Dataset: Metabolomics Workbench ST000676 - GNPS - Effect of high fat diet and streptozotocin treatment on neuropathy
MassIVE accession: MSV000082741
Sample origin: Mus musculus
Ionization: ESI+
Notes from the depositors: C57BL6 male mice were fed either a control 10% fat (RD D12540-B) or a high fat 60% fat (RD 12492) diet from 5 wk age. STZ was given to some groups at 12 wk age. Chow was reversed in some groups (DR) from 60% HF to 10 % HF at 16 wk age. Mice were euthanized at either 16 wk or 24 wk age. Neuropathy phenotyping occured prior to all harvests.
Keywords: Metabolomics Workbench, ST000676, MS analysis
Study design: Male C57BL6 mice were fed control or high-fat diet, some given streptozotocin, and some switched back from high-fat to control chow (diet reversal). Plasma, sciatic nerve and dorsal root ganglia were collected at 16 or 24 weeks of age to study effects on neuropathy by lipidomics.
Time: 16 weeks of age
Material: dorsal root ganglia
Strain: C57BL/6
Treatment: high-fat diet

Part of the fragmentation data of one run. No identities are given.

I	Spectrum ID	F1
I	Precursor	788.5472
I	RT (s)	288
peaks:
(184.073 3)
(337.273 100)
(398.345 3)
(398.371 4)
(603.525 13)
(603.557 6)
(608.541 5)
(728.503 7)
(753.493 2)
(771.512 17)
(771.536 17)
(788.550 54)

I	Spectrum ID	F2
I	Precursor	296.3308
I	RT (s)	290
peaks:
(121.027 3)
(149.023 100)
(205.085 17)
(279.158 20)
(296.332 28)

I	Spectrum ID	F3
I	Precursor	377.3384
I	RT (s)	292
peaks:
(99.099 1)
(107.070 1)
(116.999 1)
(128.952 1)
(149.020 2)
(177.168 1)
(217.053 5)
(217.066 1)
(256.965 10)
(261.044 5)
(342.299 1)
(360.349 1)
(377.341 100)

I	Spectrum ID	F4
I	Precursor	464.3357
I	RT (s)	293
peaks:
(59.063 23)
(74.099 87)
(341.016 12)
(342.012 12)
(343.009 13)
(343.026 20)
(406.356 10)
(419.323 28)
(431.087 49)
(446.398 10)
(447.110 22)
(447.133 24)
(447.404 100)
(464.335 74)

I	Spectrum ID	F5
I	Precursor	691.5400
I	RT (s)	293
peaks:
(184.073 8)
(301.142 29)
(411.939 2)
(413.267 100)
(691.542 37)

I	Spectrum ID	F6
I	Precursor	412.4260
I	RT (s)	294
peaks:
(59.063 48)
(284.291 11)
(284.298 12)
(300.324 11)
(323.305 30)
(324.319 25)
(338.382 61)
(354.374 100)
(394.379 26)
(394.426 33)
(395.361 8)
(395.372 10)
(395.384 23)
(395.419 8)

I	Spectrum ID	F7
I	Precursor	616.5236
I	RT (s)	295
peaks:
(129.106 3)
(130.101 3)
(149.024 5)
(205.088 3)
(279.165 3)
(338.342 28)
(338.378 43)
(453.355 2)
(515.355 5)
(565.340 7)
(581.447 3)
(599.415 3)
(599.486 2)
(616.515 100)

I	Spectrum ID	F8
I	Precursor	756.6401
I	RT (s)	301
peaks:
(184.069 4)
(270.313 73)
(270.341 2)
(284.325 4)
(364.397 2)
(366.363 6)
(366.410 48)
(419.297 6)
(571.458 2)
(615.504 7)
(697.419 3)
(713.455 3)
(739.557 6)
(756.645 100)

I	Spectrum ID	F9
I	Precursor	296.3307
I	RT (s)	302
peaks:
(121.028 3)
(149.023 100)
(205.086 18)
(279.159 19)
(296.332 28)

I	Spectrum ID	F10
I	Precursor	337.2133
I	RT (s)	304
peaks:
(59.063 100)
(81.073 3)
(95.085 3)
(109.103 2)
(267.271 2)
(279.094 5)
(337.213 55)

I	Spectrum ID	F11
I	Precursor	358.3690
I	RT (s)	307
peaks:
(254.283 12)
(256.298 20)
(256.958 2)
(272.294 18)
(338.382 5)
(339.382 2)
(340.377 100)
(341.094 20)
(341.364 7)

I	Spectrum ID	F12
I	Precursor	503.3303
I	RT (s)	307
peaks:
(59.061 1)
(251.044 12)
(307.115 14)
(335.153 6)
(363.177 12)
(391.192 16)
(391.211 29)
(447.264 45)
(447.297 4)
(503.337 100)

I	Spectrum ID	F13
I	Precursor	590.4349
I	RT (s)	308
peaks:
(88.113 7)
(133.084 2)
(312.331 1)
(312.358 1)
(312.378 3)
(367.344 4)
(447.283 9)
(573.397 19)
(573.425 8)
(590.434 100)

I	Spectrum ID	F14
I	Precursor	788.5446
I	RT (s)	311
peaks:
(184.073 17)
(262.253 5)
(265.250 5)
(370.360 6)
(398.411 8)
(398.437 34)
(599.506 100)
(603.539 56)
(708.578 44)
(728.406 7)
(728.438 4)
(771.506 5)
(771.527 6)
(788.554 90)

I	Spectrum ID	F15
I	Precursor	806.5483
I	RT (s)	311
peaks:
(184.072 6)
(262.252 14)
(528.516 9)
(530.527 2)
(546.523 21)
(564.520 2)
(564.554 2)
(603.529 2)
(621.482 2)
(621.545 3)
(661.458 2)
(708.577 85)
(726.588 27)
(806.555 100)

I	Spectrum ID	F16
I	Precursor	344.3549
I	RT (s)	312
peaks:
(98.984 5)
(152.064 5)
(153.074 5)
(174.994 6)
(215.026 10)
(233.041 5)
(251.002 9)
(282.319 13)
(303.148 16)
(327.012 13)
(327.080 100)
(327.203 5)
(327.345 7)
(344.354 56)

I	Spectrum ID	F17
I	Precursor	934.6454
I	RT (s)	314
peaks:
(415.179 4)
(471.239 4)
(527.305 9)
(563.228 2)
(581.237 5)
(637.301 7)
(675.357 5)
(693.365 10)
(731.417 8)
(749.432 20)
(805.494 6)
(843.561 2)
(899.622 2)
(934.644 100)

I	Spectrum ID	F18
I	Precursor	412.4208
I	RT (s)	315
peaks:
(59.062 3)
(230.247 3)
(282.318 6)
(284.292 13)
(324.323 8)
(338.342 13)
(340.358 4)
(340.394 2)
(352.365 4)
(356.353 37)
(394.396 5)
(395.359 4)
(395.394 21)
(412.423 100)

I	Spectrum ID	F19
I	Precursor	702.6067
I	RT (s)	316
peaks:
(124.999 2)
(184.073 99)
(185.076 16)
(312.321 3)
(312.363 100)
(684.554 4)

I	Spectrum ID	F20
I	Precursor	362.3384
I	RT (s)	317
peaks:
(163.073 3)
(259.221 3)
(277.215 7)
(277.246 2)
(295.213 2)
(295.231 2)
(309.246 13)
(327.255 27)
(327.298 3)
(345.224 4)
(345.260 6)
(345.280 8)
(345.321 4)
(362.342 100)

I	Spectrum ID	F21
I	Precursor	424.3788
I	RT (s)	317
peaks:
(282.316 20)
(298.316 5)
(312.330 4)
(312.361 5)
(364.376 2)
(364.410 2)
(366.363 3)
(368.314 3)
(382.372 10)
(382.392 2)
(389.370 3)
(406.407 5)
(407.391 2)
(424.382 100)

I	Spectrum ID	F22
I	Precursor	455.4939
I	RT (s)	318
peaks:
(59.064 5)
(88.112 19)
(175.030 2)
(284.293 20)
(301.139 9)
(312.364 8)
(368.390 95)
(413.260 7)
(414.273 100)
(420.420 3)
(438.394 3)
(455.496 48)

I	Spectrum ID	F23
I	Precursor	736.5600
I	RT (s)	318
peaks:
(184.073 23)
(282.285 5)
(312.359 15)
(313.366 4)
(340.351 3)
(397.393 2)
(424.430 4)
(425.376 5)
(425.410 10)
(549.484 5)
(550.483 4)
(551.484 5)
(595.486 4)
(678.508 100)

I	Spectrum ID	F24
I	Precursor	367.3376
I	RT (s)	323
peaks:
(88.075 4)
(88.113 100)
(89.117 26)
(147.117 3)
(149.025 3)
(149.132 4)
(233.222 4)
(255.217 5)
(280.103 3)
(322.309 13)
(332.347 9)
(349.359 6)
(350.350 9)
(367.337 61)

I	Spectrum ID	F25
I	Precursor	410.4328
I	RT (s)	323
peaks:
(59.062 5)
(132.140 4)
(149.020 4)
(150.025 6)
(151.027 2)
(322.310 32)
(336.317 4)
(339.341 2)
(340.351 5)
(352.358 3)
(392.426 100)
(393.280 5)
(393.303 10)
(393.379 23)

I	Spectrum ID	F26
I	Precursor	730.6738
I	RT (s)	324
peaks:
(149.021 5)
(184.072 4)
(264.267 6)
(284.326 7)
(312.363 100)
(339.289 5)
(340.398 59)
(391.280 22)
(568.542 4)
(654.514 11)
(654.550 7)
(672.532 5)
(713.558 5)
(730.682 22)

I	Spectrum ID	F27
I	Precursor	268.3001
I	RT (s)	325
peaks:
(55.057 2)
(69.076 4)
(84.078 4)
(98.985 2)
(125.105 5)
(127.083 4)
(143.158 6)
(152.103 6)
(152.116 2)
(205.073 7)
(209.171 12)
(251.175 5)
(251.191 5)
(268.298 100)

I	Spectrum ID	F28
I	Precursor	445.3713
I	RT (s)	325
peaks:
(59.064 3)
(81.073 5)
(95.084 3)
(139.076 7)
(139.109 4)
(185.118 15)
(186.124 10)
(298.244 4)
(307.299 13)
(410.390 4)
(417.381 4)
(427.361 10)
(428.380 26)
(445.376 100)

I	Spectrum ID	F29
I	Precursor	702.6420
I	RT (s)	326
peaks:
(184.072 11)
(312.362 100)
(702.636 29)

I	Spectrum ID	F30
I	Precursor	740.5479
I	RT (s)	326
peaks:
(88.112 4)
(312.361 2)
(314.374 3)
(350.339 5)
(557.488 2)
(557.511 5)
(560.547 2)
(597.488 14)
(625.503 2)
(625.523 5)
(681.443 8)
(681.497 3)
(681.521 2)
(740.544 100)

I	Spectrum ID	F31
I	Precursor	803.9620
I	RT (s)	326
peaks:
(124.999 8)
(184.072 100)
(312.364 34)
(313.354 2)
(323.341 15)
(413.263 72)
(413.454 7)
(618.500 6)
(717.414 2)
(744.467 9)
(801.074 2)

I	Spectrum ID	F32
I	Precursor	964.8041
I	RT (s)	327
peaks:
(312.363 44)
(531.483 2)
(947.677 1)
(964.796 100)

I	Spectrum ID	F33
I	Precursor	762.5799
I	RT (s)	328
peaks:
(184.071 26)
(185.081 2)
(312.363 7)
(369.351 4)
(575.498 10)
(575.668 3)
(576.512 11)
(577.484 8)
(577.514 53)
(621.488 9)
(704.525 91)
(704.565 11)
(745.574 3)
(762.580 100)

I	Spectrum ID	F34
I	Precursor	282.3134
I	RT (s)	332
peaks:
(57.073 1)
(58.068 1)
(139.011 2)
(149.026 5)
(150.025 13)
(151.026 26)
(152.029 18)
(180.975 9)
(208.090 2)
(208.096 3)
(240.173 2)
(265.161 3)
(266.025 2)
(282.315 100)

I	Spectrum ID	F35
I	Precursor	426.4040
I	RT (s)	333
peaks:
(59.064 100)
(69.075 16)
(70.073 17)
(93.069 9)
(111.080 21)
(282.319 57)
(296.338 11)
(340.353 24)
(354.360 12)
(368.358 89)
(370.340 13)
(408.413 29)
(409.384 44)
(409.410 66)

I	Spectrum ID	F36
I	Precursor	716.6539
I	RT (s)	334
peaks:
(184.071 2)
(326.379 100)
(391.290 2)
(573.485 3)
(716.654 51)

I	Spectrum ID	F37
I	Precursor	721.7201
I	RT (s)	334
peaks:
(184.072 90)
(185.077 16)
(186.075 9)
(282.314 9)
(326.346 5)
(354.372 8)
(368.350 100)
(368.432 10)
(606.555 3)
(703.574 4)

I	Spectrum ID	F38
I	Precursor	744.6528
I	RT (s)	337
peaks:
(184.072 4)
(308.296 12)
(311.254 4)
(337.273 3)
(339.287 4)
(354.371 100)
(391.269 2)
(391.293 7)
(449.351 3)
(547.495 5)
(561.509 3)
(603.527 6)
(629.537 6)
(685.479 4)

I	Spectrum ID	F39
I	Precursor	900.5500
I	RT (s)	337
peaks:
(146.974 1)
(369.427 2)
(623.513 3)
(715.659 1)
(717.496 11)
(717.528 1)
(803.667 1)
(813.468 1)
(840.504 1)
(841.479 13)
(847.482 1)
(847.524 1)
(883.599 1)
(900.551 100)

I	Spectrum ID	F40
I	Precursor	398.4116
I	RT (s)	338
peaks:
(59.062 21)
(282.320 2)
(310.348 1)
(340.211 2)
(340.364 11)
(340.386 2)
(340.399 2)
(353.369 2)
(380.352 5)
(380.393 3)
(380.427 3)
(381.375 10)
(381.399 2)
(398.411 100)

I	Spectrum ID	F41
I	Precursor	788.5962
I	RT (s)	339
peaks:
(184.074 17)
(601.523 7)
(602.526 14)
(603.530 62)
(647.518 2)
(730.541 100)

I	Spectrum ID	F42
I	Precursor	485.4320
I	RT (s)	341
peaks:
(59.062 22)
(132.136 5)
(274.265 1)
(298.343 4)
(299.357 6)
(312.370 6)
(427.418 12)
(468.438 7)
(485.427 100)

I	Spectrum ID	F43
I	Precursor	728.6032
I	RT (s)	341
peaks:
(184.074 31)
(264.268 19)
(298.346 5)
(338.373 24)
(339.301 11)
(391.277 5)
(530.532 13)
(548.538 48)
(566.558 6)
(599.500 34)
(669.446 9)
(710.559 16)
(710.601 100)
(711.494 7)

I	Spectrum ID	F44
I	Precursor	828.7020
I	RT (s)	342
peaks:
(298.347 100)
(828.703 69)

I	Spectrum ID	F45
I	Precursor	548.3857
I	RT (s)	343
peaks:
(104.999 3)
(251.044 8)
(282.315 10)
(298.357 4)
(307.108 16)
(324.328 5)
(345.209 3)
(363.174 34)
(419.236 41)
(447.404 2)
(472.417 39)
(475.298 100)
(490.427 20)
(531.408 47)

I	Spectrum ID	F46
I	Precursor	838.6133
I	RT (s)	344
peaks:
(184.073 8)
(578.527 6)
(653.535 9)
(653.566 4)
(697.510 37)
(780.558 100)

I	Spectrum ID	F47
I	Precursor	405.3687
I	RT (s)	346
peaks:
(127.074 1)
(209.147 4)
(209.168 1)
(251.199 11)
(293.247 20)
(298.345 2)
(405.368 100)

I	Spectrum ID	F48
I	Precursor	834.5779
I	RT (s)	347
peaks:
(184.073 7)
(262.255 8)
(556.540 6)
(558.557 2)
(574.558 15)
(592.569 4)
(649.523 23)
(703.567 3)
(736.610 69)
(754.617 15)
(816.567 3)
(834.586 100)

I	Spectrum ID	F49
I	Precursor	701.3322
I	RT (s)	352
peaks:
(184.074 17)
(575.508 100)
(603.539 3)
(683.533 3)
(684.558 2)

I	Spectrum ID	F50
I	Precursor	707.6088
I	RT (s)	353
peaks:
(125.000 4)
(184.074 100)
(185.077 30)
(705.281 5)

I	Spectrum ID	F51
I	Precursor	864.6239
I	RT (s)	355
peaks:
(184.074 10)
(604.541 8)
(677.553 2)
(678.540 2)
(678.566 3)
(679.562 42)
(806.574 100)

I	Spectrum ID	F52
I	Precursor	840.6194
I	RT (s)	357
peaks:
(184.073 13)
(651.535 33)
(653.541 9)
(654.550 9)
(655.556 54)
(697.525 2)
(698.531 7)
(699.524 68)
(782.570 100)
(823.564 2)

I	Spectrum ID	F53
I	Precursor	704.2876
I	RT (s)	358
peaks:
(124.999 3)
(184.074 100)
(185.076 18)
(686.568 4)
(702.328 2)

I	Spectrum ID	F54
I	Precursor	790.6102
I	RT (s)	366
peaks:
(184.073 14)
(369.354 2)
(603.537 7)
(604.540 10)
(605.545 48)
(649.521 6)
(732.558 100)

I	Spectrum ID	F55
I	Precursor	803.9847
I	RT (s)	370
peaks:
(184.073 40)
(413.267 28)
(599.514 4)
(603.542 6)
(604.546 24)
(605.618 3)
(617.545 6)
(618.555 100)
(621.489 50)
(745.480 62)
(782.575 31)
(783.580 43)
(784.580 14)
(784.612 4)

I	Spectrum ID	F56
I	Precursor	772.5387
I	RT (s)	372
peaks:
(290.284 1)
(336.291 3)
(339.290 19)
(385.275 32)
(388.261 17)
(434.270 2)
(462.301 1)
(506.289 1)
(508.285 3)
(587.541 2)
(631.508 11)
(754.526 2)
(772.535 100)

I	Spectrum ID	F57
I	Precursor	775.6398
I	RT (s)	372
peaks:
(184.073 24)
(339.294 4)
(340.291 4)
(341.296 4)
(386.277 9)
(387.283 9)
(388.273 6)
(389.267 5)
(390.263 4)
(589.556 7)
(590.558 69)
(591.530 5)
(634.521 5)
(717.592 100)

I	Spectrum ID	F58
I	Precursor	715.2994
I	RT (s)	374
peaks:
(184.068 7)
(184.082 4)
(573.489 6)
(574.452 12)
(574.489 100)
(600.496 8)

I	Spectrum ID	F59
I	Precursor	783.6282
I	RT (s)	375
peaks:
(86.098 3)
(125.000 8)
(184.073 100)
(185.076 41)
(496.339 3)
(497.343 3)
(781.075 12)

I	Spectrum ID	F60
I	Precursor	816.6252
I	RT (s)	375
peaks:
(184.073 12)
(631.559 10)
(758.573 100)
(816.617 32)

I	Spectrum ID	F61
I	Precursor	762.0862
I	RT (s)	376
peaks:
(124.999 4)
(184.073 100)
(185.077 37)
(186.078 28)
(187.084 3)
(313.273 3)
(340.299 3)
(564.551 3)
(577.521 17)
(577.545 3)
(582.556 8)

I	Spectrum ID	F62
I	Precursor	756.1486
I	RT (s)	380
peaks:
(124.997 2)
(125.004 3)
(184.072 100)
(185.077 6)
(583.545 16)
(615.508 7)
(615.538 9)
(697.492 5)
(698.527 3)
(731.609 10)
(738.582 34)
(738.654 13)

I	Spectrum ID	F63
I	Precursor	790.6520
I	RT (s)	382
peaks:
(265.253 3)
(339.291 3)
(341.306 3)
(352.287 4)
(603.622 2)
(605.551 100)
(649.520 48)

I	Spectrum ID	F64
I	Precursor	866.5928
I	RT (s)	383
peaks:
(184.073 6)
(681.586 100)
(808.591 61)
(866.601 75)

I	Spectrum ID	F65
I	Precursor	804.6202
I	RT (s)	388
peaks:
(184.073 16)
(605.551 100)
(621.486 3)
(745.467 3)
(746.572 89)

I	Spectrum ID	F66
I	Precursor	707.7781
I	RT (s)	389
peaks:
(184.072 34)
(185.076 7)
(340.393 100)
(566.498 3)
(690.546 3)
(707.776 15)

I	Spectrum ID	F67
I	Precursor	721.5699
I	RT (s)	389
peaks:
(184.072 13)
(185.076 4)
(186.076 2)
(285.243 7)
(286.245 5)
(313.275 7)
(314.277 6)
(523.472 5)
(524.476 20)
(541.486 1)
(542.486 6)
(606.558 1)
(704.549 1)
(721.580 100)

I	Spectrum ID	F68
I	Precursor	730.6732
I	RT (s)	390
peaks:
(184.073 9)
(285.243 4)
(340.393 100)
(533.486 7)
(551.504 3)
(568.562 3)
(730.674 20)

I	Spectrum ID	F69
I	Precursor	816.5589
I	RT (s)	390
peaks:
(184.072 5)
(631.568 53)
(675.536 74)
(758.574 4)
(816.570 100)

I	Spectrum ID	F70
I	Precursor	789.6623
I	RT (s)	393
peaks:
(184.072 10)
(603.534 12)
(604.539 100)
(605.552 22)
(731.612 37)

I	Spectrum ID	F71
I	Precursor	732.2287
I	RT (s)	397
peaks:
(125.000 2)
(184.073 100)
(185.076 11)
(590.523 3)
(591.528 8)
(714.609 3)

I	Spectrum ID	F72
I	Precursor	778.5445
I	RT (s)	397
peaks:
(262.253 2)
(388.290 3)
(392.284 2)
(393.289 1)
(579.538 2)
(593.556 2)
(605.548 7)
(637.521 72)
(760.597 4)
(778.548 100)

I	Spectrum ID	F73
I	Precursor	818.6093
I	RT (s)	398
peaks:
(184.073 19)
(633.573 5)
(677.549 7)
(760.587 100)
(818.615 75)

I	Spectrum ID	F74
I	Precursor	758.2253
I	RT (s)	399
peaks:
(184.074 100)
(185.077 7)
(740.621 2)

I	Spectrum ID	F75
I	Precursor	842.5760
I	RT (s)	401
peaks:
(657.582 78)
(701.551 39)
(842.579 100)

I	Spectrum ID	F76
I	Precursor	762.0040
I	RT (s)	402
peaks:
(86.097 4)
(124.999 10)
(184.072 100)
(185.075 38)
(497.345 2)
(759.159 7)

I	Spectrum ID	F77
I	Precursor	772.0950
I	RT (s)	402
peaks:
(184.073 42)
(263.255 8)
(313.274 24)
(337.273 21)
(573.552 12)
(575.506 45)
(591.551 15)
(593.522 16)
(599.502 11)
(723.501 14)
(753.609 46)
(754.614 12)
(760.587 100)
(761.593 90)

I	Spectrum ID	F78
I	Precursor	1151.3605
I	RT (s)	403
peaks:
(184.073 6)
(599.503 4)
(723.502 4)
(760.588 81)
(761.584 4)
(782.566 100)
(783.567 3)
(783.605 2)
(1151.369 43)

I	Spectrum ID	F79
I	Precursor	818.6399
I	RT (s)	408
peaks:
(184.073 14)
(677.550 9)
(760.590 100)

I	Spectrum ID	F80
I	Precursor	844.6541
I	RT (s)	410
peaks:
(184.073 11)
(703.572 8)
(786.604 100)
(844.654 28)

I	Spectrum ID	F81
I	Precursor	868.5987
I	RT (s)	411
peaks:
(184.073 9)
(683.598 32)
(727.562 13)
(810.605 100)

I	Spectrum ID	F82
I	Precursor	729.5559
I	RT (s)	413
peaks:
(264.268 12)
(265.272 9)
(339.287 4)
(340.293 7)
(341.296 6)
(389.265 4)
(390.268 4)
(531.534 7)
(548.540 5)
(549.544 24)
(567.559 3)
(588.541 32)
(711.598 67)
(729.564 100)

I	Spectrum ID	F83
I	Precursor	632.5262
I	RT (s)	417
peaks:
(163.150 3)
(175.143 3)
(243.205 4)
(261.223 6)
(308.293 3)
(317.243 4)
(335.256 41)
(337.275 64)
(339.294 4)
(505.383 4)
(523.462 5)
(597.495 81)
(615.507 74)
(632.530 100)

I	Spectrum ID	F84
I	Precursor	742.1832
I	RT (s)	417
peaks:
(278.282 12)
(287.240 8)
(363.278 7)
(562.541 14)
(562.571 17)
(600.538 8)
(601.522 100)
(627.538 53)
(683.472 12)
(683.500 46)
(724.617 33)
(724.638 10)
(725.491 18)
(740.197 9)

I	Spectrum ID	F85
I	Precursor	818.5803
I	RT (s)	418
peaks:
(184.073 6)
(633.584 98)
(677.552 63)
(760.588 35)
(818.587 100)

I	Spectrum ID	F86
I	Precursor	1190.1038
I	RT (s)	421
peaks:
(289.152 5)
(938.124 6)
(1050.709 4)
(1088.353 6)
(1121.034 6)
(1121.369 31)
(1121.703 11)
(1174.269 5)
(1174.775 4)
(1178.714 7)
(1179.070 4)
(1184.054 8)
(1184.396 100)
(1184.729 58)

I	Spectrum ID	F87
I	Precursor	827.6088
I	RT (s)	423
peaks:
(184.075 100)
(241.100 9)
(603.533 74)
(627.538 13)
(630.562 15)
(642.581 11)
(647.608 21)
(744.597 10)
(769.566 10)
(792.662 8)
(809.651 17)
(809.679 23)
(809.713 9)
(810.637 10)

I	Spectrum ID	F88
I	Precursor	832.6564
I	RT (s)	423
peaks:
(184.073 13)
(774.603 100)

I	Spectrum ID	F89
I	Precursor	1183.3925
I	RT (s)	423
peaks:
(289.152 10)
(887.578 6)
(937.110 7)
(993.654 12)
(1087.337 7)
(1087.681 8)
(1120.369 31)
(1120.702 37)
(1123.732 8)
(1139.712 7)
(1173.276 7)
(1173.775 6)
(1177.730 13)
(1183.390 100)

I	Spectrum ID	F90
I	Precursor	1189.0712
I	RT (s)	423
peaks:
(289.150 6)
(993.657 7)
(1050.184 5)
(1087.673 7)
(1120.367 26)
(1120.699 29)
(1123.724 5)
(1139.704 6)
(1173.267 7)
(1177.721 7)
(1178.055 9)
(1183.392 59)
(1183.723 100)
(1189.066 6)

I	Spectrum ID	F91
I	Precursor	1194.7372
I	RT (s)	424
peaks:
(289.150 8)
(993.657 11)
(1050.197 10)
(1087.676 8)
(1120.369 29)
(1120.701 45)
(1123.735 8)
(1173.263 12)
(1177.718 10)
(1178.049 8)
(1183.395 72)
(1183.724 100)
(1189.069 9)
(1189.397 7)
